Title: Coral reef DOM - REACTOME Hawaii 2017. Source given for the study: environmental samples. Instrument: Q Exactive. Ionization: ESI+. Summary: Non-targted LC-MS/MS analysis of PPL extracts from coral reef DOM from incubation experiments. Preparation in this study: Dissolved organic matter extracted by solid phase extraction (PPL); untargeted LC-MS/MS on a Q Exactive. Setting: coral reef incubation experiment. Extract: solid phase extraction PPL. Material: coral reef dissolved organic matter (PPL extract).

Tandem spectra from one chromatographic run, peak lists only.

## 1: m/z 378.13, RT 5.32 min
m/z (Th)   Int.
129.0184   292
158.0602   568
159.0675   30
171.1154   26
185.0817   203
185.0963   30
205.0486   55
220.0721   75
265.1067   29
272.1260   55
286.1452   59
300.1227   57
314.1401   49
318.1330   30
330.0738   60
332.1511   234
342.1360   54
343.1109   38
343.1498   87
346.0982   28
348.0843   55
360.0478   26
360.1421   99
360.1823   31
360.2532   119
361.1259   71
361.1638   71
378.1303   999

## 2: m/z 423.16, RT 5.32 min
m/z (Th)   Int.
109.0649   210
133.1013   208
159.0806   209
187.1112   275
201.0909   217
203.1070   217
211.1120   218
239.1066   218
253.1219   330
257.1174   277
267.1369   252
271.1335   290
281.1170   208
295.1324   245
299.1277   411
313.1435   364
317.1389   281
327.1230   297
331.1535   298
341.1389   394
345.1309   302
359.1508   576
373.1288   233
377.1607   278
387.1404   389
391.1414   221
405.1569   429
423.1657   999

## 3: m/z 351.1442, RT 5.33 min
m/z (Th)   Int.
98.9843    259
159.0804   165
171.1163   141
173.0969   196
173.1327   139
185.0959   147
199.1121   170
203.1067   185
213.1280   137
217.1221   202
227.1070   224
231.1010   157
241.1220   201
243.1389   136
245.1170   194
259.1325   244
269.1183   169
273.1129   214
287.1283   322
287.1649   151
291.1248   147
305.1384   298
315.1224   202
315.1596   154
319.1298   142
333.1340   367
333.1701   229
351.1453   999

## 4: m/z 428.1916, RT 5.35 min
m/z (Th)   Int.
83.0491    289
87.0441    226
89.0598    785
117.0547   802
127.0753   219
133.0862   335
135.0804   239
227.1080   258
269.1169   247
273.1124   260
287.1270   348
301.1430   343
305.1373   269
315.1223   471
319.1533   225
329.1382   547
333.1325   399
347.1488   744
351.1442   404
357.1321   280
361.1290   328
365.1182   297
365.1611   378
375.1439   744
379.1378   285
393.1151   274
393.1546   999
411.1668   577

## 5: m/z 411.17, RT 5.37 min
m/z (Th)   Int.
161.0963   336
201.0907   351
213.0913   338
213.1274   348
215.1061   376
227.1068   323
231.1013   328
241.1221   339
255.1037   374
259.1334   363
269.1175   452
283.1330   343
287.1275   557
301.1428   469
305.1380   337
315.1228   533
319.1550   351
329.1387   579
333.1337   520
347.1486   999
351.1461   384
357.1345   326
365.1635   395
375.1428   563
376.1412   407
393.1537   754
394.1541   506
411.1661   969

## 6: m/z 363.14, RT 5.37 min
m/z (Th)   Int.
145.1011   178
157.1015   217
171.1170   171
185.0963   198
187.1116   170
197.0958   176
199.1119   177
211.1122   273
215.1059   212
225.1275   191
229.1216   244
239.1059   225
243.1376   244
253.1235   290
257.1155   222
271.1344   242
281.1165   189
285.1126   213
299.1285   353
299.1643   286
303.1215   204
317.1396   317
327.1224   266
327.1596   234
331.1274   178
345.1341   500
345.1727   359
363.1450   999

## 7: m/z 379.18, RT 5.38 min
m/z (Th)   Int.
145.1017   349
157.1014   452
161.0964   353
164.0708   999
171.1173   372
183.1165   359
196.0976   404
199.1111   372
225.1271   370
227.1078   339
241.1225   621
255.1015   345
255.1379   448
259.1320   351
269.1528   506
287.1278   411
297.1481   477
301.1445   352
315.1233   537
315.1592   590
333.1331   547
333.1653   469
343.1178   355
343.1556   487
347.1212   568
361.1255   807
361.1689   775
379.1777   939

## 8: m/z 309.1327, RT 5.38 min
m/z (Th)   Int.
117.0911   276
119.0860   155
121.0649   999
145.1010   145
157.1015   145
159.1171   170
161.0962   177
171.1163   206
173.1324   144
175.1125   179
185.0965   161
189.0904   152
199.1119   213
201.1268   149
203.1068   304
217.1223   264
219.1379   175
227.1073   219
231.1010   174
245.1170   429
249.1113   148
263.1279   260
264.1229   148
273.1127   271
273.1492   143
291.1224   362
291.1592   158
309.1330   714

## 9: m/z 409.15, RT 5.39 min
m/z (Th)   Int.
145.1012   220
157.1015   225
199.1118   215
215.1067   267
229.1226   207
241.1230   213
243.1016   205
253.1220   213
257.1171   301
271.1330   214
281.1524   201
285.1126   348
299.1270   282
299.1632   208
303.1228   207
313.1431   250
327.1223   296
327.1595   261
331.1174   277
345.1333   460
345.1705   339
349.1296   210
363.1441   290
373.1249   341
373.1694   343
391.1318   471
391.1767   295
409.1447   999

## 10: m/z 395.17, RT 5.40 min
m/z (Th)   Int.
157.1008   323
173.0964   372
201.0912   326
215.1074   329
225.1276   361
229.1225   359
243.1013   359
243.1377   394
253.1226   394
257.1169   375
267.1381   328
271.1328   688
285.1123   354
285.1479   472
289.1430   345
299.1273   399
303.1228   393
303.1589   373
313.1431   623
317.1392   471
331.1187   318
331.1541   832
349.1652   477
359.1498   685
363.1508   384
377.1143   365
377.1619   999
395.1758   825

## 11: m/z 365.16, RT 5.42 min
m/z (Th)   Int.
143.0858   221
157.1012   251
159.1170   234
171.1167   290
199.1116   317
201.0909   223
213.1279   327
227.1068   312
231.1379   222
241.1227   333
245.1164   240
255.1377   315
257.1541   236
259.0992   214
259.1320   307
269.1172   254
273.1480   329
283.1328   328
287.1287   342
301.1091   262
301.1431   673
305.1400   285
319.1175   258
319.1547   417
329.1384   538
333.1408   290
347.1500   789
365.1608   999

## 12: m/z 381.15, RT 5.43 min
m/z (Th)   Int.
145.1013   274
157.1010   277
159.1171   317
183.1169   273
185.0959   270
185.1322   288
187.1124   277
203.1067   282
211.1117   282
215.1072   392
225.1278   273
229.1216   429
243.1012   340
243.1387   365
257.1176   500
257.1533   285
271.1330   429
275.1283   457
285.1122   366
289.1434   369
299.1277   449
303.1233   343
317.1386   730
335.1493   444
345.1335   552
345.1702   341
363.1445   788
381.1542   999

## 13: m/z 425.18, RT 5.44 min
m/z (Th)   Int.
83.0494    999
109.0648   397
127.0755   378
147.0803   378
163.0754   393
171.1173   358
173.0960   476
213.0910   399
241.1223   366
269.1172   368
269.1531   369
273.1127   371
283.1322   454
287.1284   396
301.1065   416
301.1433   427
315.1216   378
315.1589   389
329.1385   439
343.1176   415
343.1556   551
347.1127   406
347.1493   403
361.1222   474
361.1688   491
389.1653   593
390.1615   406
407.1755   538

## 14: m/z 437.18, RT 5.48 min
m/z (Th)   Int.
109.0647   554
119.0854   688
147.0804   478
157.1011   458
173.0959   478
185.0961   491
189.0914   483
211.1121   469
215.1068   497
253.1223   605
257.1160   500
267.1373   517
271.1330   507
295.1322   499
299.1266   662
313.1421   789
327.1587   770
341.1391   808
345.1349   688
355.1550   969
359.1514   493
373.1280   581
373.1680   839
377.1613   567
383.1490   501
401.1602   746
405.1595   539
419.1763   999

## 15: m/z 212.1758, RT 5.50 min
m/z (Th)   Int.
152.1435   413
170.1541   999
212.1759   808

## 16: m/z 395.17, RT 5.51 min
m/z (Th)   Int.
164.0710   531
171.1176   390
173.0964   385
187.1119   340
196.0971   402
201.0911   309
211.1125   387
215.1070   337
225.1268   351
227.1078   337
229.1219   415
241.1210   312
243.1010   324
243.1384   342
257.1170   422
271.1325   430
285.1482   486
289.1430   341
299.1280   462
303.1588   339
313.1431   575
317.1391   438
331.1545   704
349.1659   469
359.1496   687
363.1525   325
377.1609   793
395.1743   999

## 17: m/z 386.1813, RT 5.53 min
m/z (Th)   Int.
133.1013   114
157.1016   117
161.0964   115
171.1168   121
175.1118   120
203.1067   166
217.1227   153
231.1017   149
245.1177   294
259.1320   255
263.1277   230
273.1122   255
277.1425   213
287.1277   266
291.1226   269
305.1378   515
309.1321   257
315.1221   179
315.1588   133
319.1173   219
323.1118   139
323.1489   440
333.1324   496
333.1702   268
337.1288   264
351.1439   999
351.1816   235
369.1545   515

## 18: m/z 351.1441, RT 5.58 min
m/z (Th)   Int.
98.9842    542
157.1017   234
159.1171   212
161.0963   222
171.1173   231
173.0959   232
185.0968   219
199.1121   335
213.1272   271
217.1223   265
227.1068   286
231.1015   232
241.1227   245
245.1166   377
259.1332   331
269.1171   280
273.1132   293
273.1480   201
287.1276   499
287.1635   285
291.1228   266
305.1378   444
305.1740   209
315.1224   351
315.1585   289
333.1330   604
333.1695   272
351.1440   999

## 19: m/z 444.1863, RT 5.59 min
m/z (Th)   Int.
81.0701    113
83.0493    60
87.0441    94
89.0599    227
99.0805    318
117.0547   999
133.0860   65
161.0808   75
187.1330   241
223.1172   118
285.1113   72
303.1240   69
331.1165   86
331.1541   58
345.1329   79
345.1710   56
349.1274   86
363.1433   102
363.1808   57
373.1651   57
377.1232   62
381.1543   102
391.1338   107
391.1759   65
395.1316   65
409.1445   141
427.1588   61
427.2501   130

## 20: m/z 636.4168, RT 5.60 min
m/z (Th)   Int.
81.0700    128
83.0857    31
87.0442    200
89.0598    999
99.0805    308
107.0702   24
113.0960   25
131.0703   46
133.0860   725
143.1067   159
175.0965   23
177.1124   180
187.1329   148
195.1219   22
221.1382   25
231.1588   26
239.1489   37
283.1750   51
447.3471   52
619.3911   133

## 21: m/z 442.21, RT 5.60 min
m/z (Th)   Int.
83.0493    343
229.1227   253
231.1008   256
241.1225   288
255.1379   274
269.1175   300
287.1275   306
301.1427   403
319.1531   246
329.1385   439
343.1541   604
347.1111   259
347.1502   479
357.1326   289
361.1271   409
361.1650   778
365.1602   303
371.1519   378
375.1448   267
379.1355   479
379.1771   269
389.1144   372
389.1627   667
393.1165   267
407.1323   705
407.1778   999
425.1415   361
425.1913   380

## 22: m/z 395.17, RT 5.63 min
m/z (Th)   Int.
169.1013   319
171.1172   332
173.0971   378
187.1116   358
203.1065   362
211.1118   333
215.1072   410
217.1230   312
225.1278   431
229.1217   410
239.1069   314
243.1380   501
253.1237   420
271.1325   626
285.1483   422
289.1436   382
299.1277   539
303.1235   392
303.1590   360
313.1428   599
317.1396   449
331.1544   752
335.1504   341
349.1653   520
359.1500   716
363.1480   346
377.1613   796
395.1744   999

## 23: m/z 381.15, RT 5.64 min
m/z (Th)   Int.
147.0804   328
157.1013   330
173.0969   406
187.1121   294
189.0909   331
201.0911   317
213.1275   398
215.1069   502
229.1229   470
239.1066   318
243.1024   383
243.1380   416
253.1226   308
257.1176   521
257.1532   316
271.1327   575
275.1277   497
289.1440   495
299.1273   466
303.1228   358
317.1390   790
317.1752   327
327.1597   308
335.1485   476
345.1347   513
345.1674   507
363.1447   999
381.1498   860

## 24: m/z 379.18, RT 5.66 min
m/z (Th)   Int.
157.1015   294
159.1170   291
199.1121   362
203.1076   305
213.1282   345
215.1070   330
227.1069   375
227.1434   300
229.1232   350
241.1214   358
255.1377   466
269.1164   333
269.1519   317
273.1124   321
273.1475   314
283.1326   291
287.1285   470
297.1487   451
301.1120   439
301.1386   436
315.1233   507
315.1597   755
325.1435   312
333.1345   394
343.1559   539
361.1233   540
361.1667   825
379.1770   999

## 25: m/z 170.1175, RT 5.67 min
m/z (Th)   Int.
79.0545    374
81.0701    125
82.0653    22
83.0492    35
83.0857    544
86.0601    124
91.0543    35
93.0699    194
97.1012    999
100.0756   70
100.1121   128
107.0856   930
109.1013   102
111.0807   43
117.0701   58
124.1122   495
125.0962   949
135.0805   395
138.0010   94
142.1228   304
152.1071   124
153.0911   209
170.1177   691

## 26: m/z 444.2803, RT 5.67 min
m/z (Th)   Int.
81.0701    105
83.0494    46
87.0442    111
89.0598    536
99.0805    324
117.0547   999
133.0860   497
135.0655   39
143.1066   126
151.0966   39
161.0811   82
177.1124   103
179.0925   52
195.1234   61
231.1594   66
285.1117   47
303.1229   52
331.1172   52
345.1336   44
349.1283   54
363.1438   75
377.1236   38
381.1559   45
391.1333   53
391.1773   47
409.1447   110
409.1888   38
427.2527   235

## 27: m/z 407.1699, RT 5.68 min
m/z (Th)   Int.
93.0700    206
109.0651   241
119.0858   198
135.0803   223
157.1014   204
169.1006   246
173.0965   193
175.0750   192
186.2220   288
211.1122   246
227.1436   204
241.1218   196
255.1389   302
269.1176   262
283.1329   211
297.1476   321
301.1435   249
311.1273   318
315.1589   209
325.1426   364
329.1377   257
343.1547   467
347.1503   239
361.1657   298
371.1468   307
375.1471   189
389.1627   479
407.1710   999

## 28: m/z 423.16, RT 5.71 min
m/z (Th)   Int.
119.0855   220
123.0805   198
173.0964   205
197.0962   207
199.1120   234
203.1070   218
227.1070   238
229.1226   218
239.1067   208
241.1236   244
257.1178   229
267.1377   312
271.1333   273
281.1175   214
285.1121   230
299.1277   323
313.1433   312
317.1381   220
327.1224   298
341.1394   276
345.1338   317
359.1495   456
387.1383   318
387.1876   279
391.1415   226
405.1501   386
405.1932   260
423.1645   999

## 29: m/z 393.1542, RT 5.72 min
m/z (Th)   Int.
145.1015   388
151.0756   390
157.1017   513
173.0962   481
183.1171   391
199.1115   411
203.1065   411
215.1075   532
225.1279   424
229.1220   588
243.1020   413
243.1382   462
253.1222   460
257.1181   426
257.1530   442
271.1331   829
275.1278   362
285.1490   520
289.1073   363
289.1424   462
299.1276   470
313.1429   739
317.1394   621
331.1546   999
335.1496   394
349.1660   631
359.1500   668
377.1581   837

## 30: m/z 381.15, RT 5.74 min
m/z (Th)   Int.
145.1014   190
157.1016   192
168.0481   207
171.1172   233
177.0913   185
187.1120   218
201.0910   199
215.1074   204
229.1224   237
257.1183   290
261.1126   186
271.1331   337
275.1256   232
285.1122   265
289.1439   234
299.1278   313
303.1232   266
317.1386   487
317.1756   231
321.1346   193
327.1572   215
335.1493   267
345.1387   265
345.1663   283
349.1291   185
363.1452   440
363.1864   208
381.1516   999

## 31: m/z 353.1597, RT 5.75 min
m/z (Th)   Int.
133.1010   276
145.1014   326
157.1017   278
159.0806   271
159.1170   260
173.0965   294
173.1327   256
177.0904   269
187.1114   321
201.0913   338
201.1280   338
203.1071   293
215.1080   409
229.1222   425
233.1163   280
243.1387   366
247.1327   329
257.1180   285
261.1485   303
271.1330   476
275.1277   531
289.1436   759
293.1384   318
307.1534   587
317.1382   598
335.1111   275
335.1494   879
353.1592   999

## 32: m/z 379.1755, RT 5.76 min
m/z (Th)   Int.
157.1015   240
161.0962   211
173.0963   210
211.1124   218
213.0916   242
213.1278   239
227.1059   219
241.1226   270
245.1163   217
255.1377   354
259.1327   206
269.1175   377
269.1506   321
273.1126   232
283.1331   204
287.1282   269
297.1483   377
301.1445   374
315.1233   271
315.1590   457
333.1393   375
333.1648   389
343.1179   221
343.1553   397
361.0390   233
361.1221   286
361.1676   554
379.1764   999

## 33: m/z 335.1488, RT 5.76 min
m/z (Th)   Int.
119.0857   171
145.1011   229
157.1012   235
159.1172   216
164.0707   224
171.1166   205
173.0960   210
173.1329   176
183.1169   228
185.1327   194
187.1118   174
201.0908   185
201.1282   218
211.1126   265
213.1273   168
215.1074   277
227.1437   166
229.1219   386
243.1375   361
257.1183   272
271.1327   411
275.1298   239
289.1438   518
299.1283   263
303.1310   250
317.1396   665
317.1761   169
335.1508   999

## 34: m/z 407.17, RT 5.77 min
m/z (Th)   Int.
89.0599    184
109.0652   203
117.0546   373
119.0857   139
185.0963   151
199.1117   139
211.1112   139
215.1072   145
227.1073   168
241.1223   235
255.1386   290
265.1227   140
283.1325   312
297.1489   206
301.1426   177
311.1281   212
315.1233   167
315.1598   158
325.1438   232
329.1388   283
343.1549   435
347.1509   184
361.1653   297
371.1483   334
375.1494   144
389.1613   545
390.1561   146
407.1740   999

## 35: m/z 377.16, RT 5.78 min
m/z (Th)   Int.
145.1017   118
187.1119   143
197.0960   133
197.1327   190
199.1121   137
211.1121   148
213.1279   116
225.1289   159
227.1434   113
229.1225   115
239.1436   162
253.1221   167
257.1182   113
257.1538   141
267.1378   193
269.1540   118
271.1328   241
285.1485   178
295.1321   133
299.1280   184
313.1432   400
317.1396   189
331.1539   335
341.1391   255
345.1369   148
359.1496   399
359.1868   132
377.1598   999

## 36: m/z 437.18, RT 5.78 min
m/z (Th)   Int.
105.0701   377
109.0647   419
157.1016   415
173.0965   390
185.0963   376
189.0913   429
199.1117   394
215.1075   460
237.1278   383
253.1224   376
267.1379   530
281.1534   437
285.1128   384
285.1487   401
295.1334   523
299.1275   502
313.1428   623
327.1228   415
327.1587   630
341.1395   593
345.1331   376
355.1537   644
359.1495   419
373.1650   799
391.1770   553
401.1572   647
419.0436   388
419.1745   999

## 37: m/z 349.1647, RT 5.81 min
m/z (Th)   Int.
119.0858   279
145.1015   255
157.1013   300
159.0802   278
171.1174   239
173.0965   362
183.1171   272
187.1117   304
197.1326   243
199.1118   229
201.0910   290
215.1072   370
225.1276   331
229.1219   451
239.1431   260
243.1380   402
257.1149   255
257.1534   325
271.0977   234
271.1321   302
285.1183   421
285.1494   537
303.1225   344
303.1597   429
313.1434   353
331.1180   296
331.1550   611
349.1660   999

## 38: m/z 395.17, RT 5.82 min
m/z (Th)   Int.
109.0650   290
135.0808   294
157.1015   287
171.1163   399
199.1122   289
215.1067   374
225.1286   345
229.1224   338
243.1015   331
243.1390   404
253.1227   395
257.1174   299
257.1535   322
271.1331   536
285.1126   309
285.1486   552
289.1435   407
299.1279   381
303.1230   298
313.1429   587
317.1393   595
331.1548   687
335.1500   300
345.1345   310
349.1667   382
359.1500   699
377.1607   728
395.1722   999

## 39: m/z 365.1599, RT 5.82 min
m/z (Th)   Int.
150.0552   390
157.1013   242
171.1166   241
173.0963   186
185.0961   195
187.1123   190
199.1121   256
213.0914   186
213.1276   288
217.1229   187
227.1069   283
231.1382   237
241.1224   368
245.1173   229
255.1380   355
257.1534   193
259.1333   292
273.1488   308
283.1334   301
287.1281   326
301.1434   582
305.1390   230
319.1540   471
329.1384   427
329.1758   186
347.1504   606
347.1863   209
365.1596   999

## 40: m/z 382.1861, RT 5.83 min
m/z (Th)   Int.
99.0441    145
107.0856   123
187.1123   144
215.1072   134
217.1227   136
219.1378   190
241.1227   181
255.1375   164
259.1332   169
269.1174   145
273.1483   194
283.1325   237
287.1279   178
301.1427   509
305.1387   140
311.1270   132
319.1544   470
329.1382   387
329.1746   119
333.1338   119
347.1122   191
347.1492   999
347.1860   252
364.1783   150
365.1219   161
365.1601   898
365.1967   133
382.1897   282

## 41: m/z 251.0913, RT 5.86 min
m/z (Th)   Int.
105.0699   124
107.0855   161
117.0911   846
119.0855   117
121.1014   128
133.1011   125
145.0650   116
145.1012   182
149.0597   132
149.0963   229
151.0385   127
159.1170   198
163.0754   160
163.1116   131
167.0341   515
173.0958   221
177.0912   271
187.1117   149
191.0707   208
191.1063   330
191.1425   117
205.0863   421
205.1221   302
223.0968   999
233.0809   456
233.1168   245
233.1538   130
251.0900   614

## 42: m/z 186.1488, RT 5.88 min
m/z (Th)   Int.
79.0544    35
81.0701    54
86.0602    25
91.0543    223
93.0700    218
95.0492    34
95.0856    713
100.0758   48
109.0650   26
109.1013   740
111.0806   25
112.0758   28
112.1122   54
119.0857   494
124.1123   31
130.1591   38
134.0965   150
136.1122   95
137.0963   927
154.1228   334
169.1227   26
186.1491   999

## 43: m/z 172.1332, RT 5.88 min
m/z (Th)   Int.
81.0701    47
83.0857    45
85.0649    21
87.0442    37
91.0543    32
93.0700    25
95.0856    67
109.1013   999
111.0805   38
119.0856   76
137.0962   61
155.1068   147
172.1334   28

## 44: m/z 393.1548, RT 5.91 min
m/z (Th)   Int.
81.0701    96
83.0490    71
87.0441    134
89.0598    999
99.0806    143
119.0855   74
133.0861   616
157.1016   74
177.1125   136
199.1114   73
225.1273   73
255.1014   71
255.1381   91
269.1172   102
283.1322   78
287.1280   76
297.1482   82
301.1429   113
311.1629   90
315.1221   108
329.1374   173
329.1751   100
347.1490   132
357.1324   71
357.1705   75
375.1413   153
375.1824   93
393.1513   409

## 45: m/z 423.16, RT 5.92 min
m/z (Th)   Int.
107.0857   229
119.0857   274
157.1013   284
173.0960   233
183.1172   218
199.1120   217
201.0909   223
203.1065   226
211.1122   224
215.1071   220
253.1223   215
255.1377   234
257.1176   229
271.1325   291
285.1117   221
285.1483   265
299.1272   276
313.1415   239
327.1232   248
341.1385   252
341.1751   264
345.1339   315
359.1484   413
359.1861   244
377.1615   257
387.1388   353
405.1506   527
423.1621   999

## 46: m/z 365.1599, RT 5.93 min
m/z (Th)   Int.
107.0857   201
119.0855   239
145.1017   192
157.1015   249
171.1172   240
173.0956   197
185.0959   196
185.1323   203
199.1120   269
213.1278   228
215.1070   208
217.1226   207
227.1070   230
231.1368   212
241.1216   323
245.1169   253
255.1383   311
259.1327   350
269.1172   215
273.1487   232
283.1326   284
287.1281   329
301.1431   641
319.1545   399
329.1391   289
347.1494   543
347.1863   209
365.1594   999

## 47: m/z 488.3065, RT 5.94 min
m/z (Th)   Int.
81.0701    296
83.0858    41
85.0651    35
87.0441    191
89.0598    999
99.0805    399
103.0392   33
107.0706   52
113.0960   77
117.0547   670
131.0708   35
133.0860   677
135.0654   33
143.1068   410
171.1017   199
177.1123   204
187.1330   183
195.1226   78
231.1597   44
239.1489   32
277.1656   37
337.2219   39
393.1552   36
407.1734   30
435.1638   34
447.3463   112
453.1783   37
471.2809   151

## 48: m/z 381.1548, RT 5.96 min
m/z (Th)   Int.
119.0856   290
159.1169   302
171.1166   326
173.0961   319
187.1111   283
201.0913   300
215.1074   316
229.1220   392
243.1013   351
243.1367   284
257.1171   389
257.1537   310
271.1323   374
275.1279   404
285.1114   345
285.1478   297
289.1430   378
299.1634   295
303.1220   491
317.1381   580
317.1746   418
327.1588   280
335.1461   402
345.1324   392
345.1711   355
363.1426   551
363.1822   469
381.1502   999

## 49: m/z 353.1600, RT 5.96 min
m/z (Th)   Int.
133.1013   299
157.1012   339
159.1169   276
173.0964   329
175.1116   320
177.0911   264
185.1326   270
187.1118   411
189.0910   287
203.1065   268
211.1115   268
215.1070   362
229.1224   456
231.1383   296
243.1382   507
247.1325   280
257.1161   374
261.1124   303
271.1320   370
275.1273   460
289.1427   721
293.1369   311
303.1219   261
307.1530   359
317.1385   408
335.1482   999
336.1497   347
353.1586   961

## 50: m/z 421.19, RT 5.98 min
m/z (Th)   Int.
135.0806   196
157.1016   183
161.0959   209
185.0957   191
197.1328   170
225.1278   203
227.1076   218
241.1222   187
255.1381   204
285.1481   171
297.1486   259
311.1276   212
311.1646   244
315.1591   193
325.1440   189
329.1382   178
329.1742   233
339.1602   330
343.1549   261
357.1327   186
357.1707   465
361.1671   179
375.1436   222
385.1686   321
389.1620   194
403.1379   286
403.1818   383
421.1963   999

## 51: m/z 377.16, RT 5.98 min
m/z (Th)   Int.
107.0856   105
109.0649   124
119.0853   104
145.1010   114
157.1014   124
173.0961   113
183.1168   120
199.1115   127
211.1120   106
215.1068   104
225.1284   150
243.1378   133
253.1223   181
257.1540   116
267.1387   180
271.1331   205
285.1141   120
285.1486   228
299.1281   160
313.1431   373
317.1378   170
331.1537   270
341.1386   220
341.1756   113
345.1402   131
359.1487   374
359.1880   124
377.1587   999
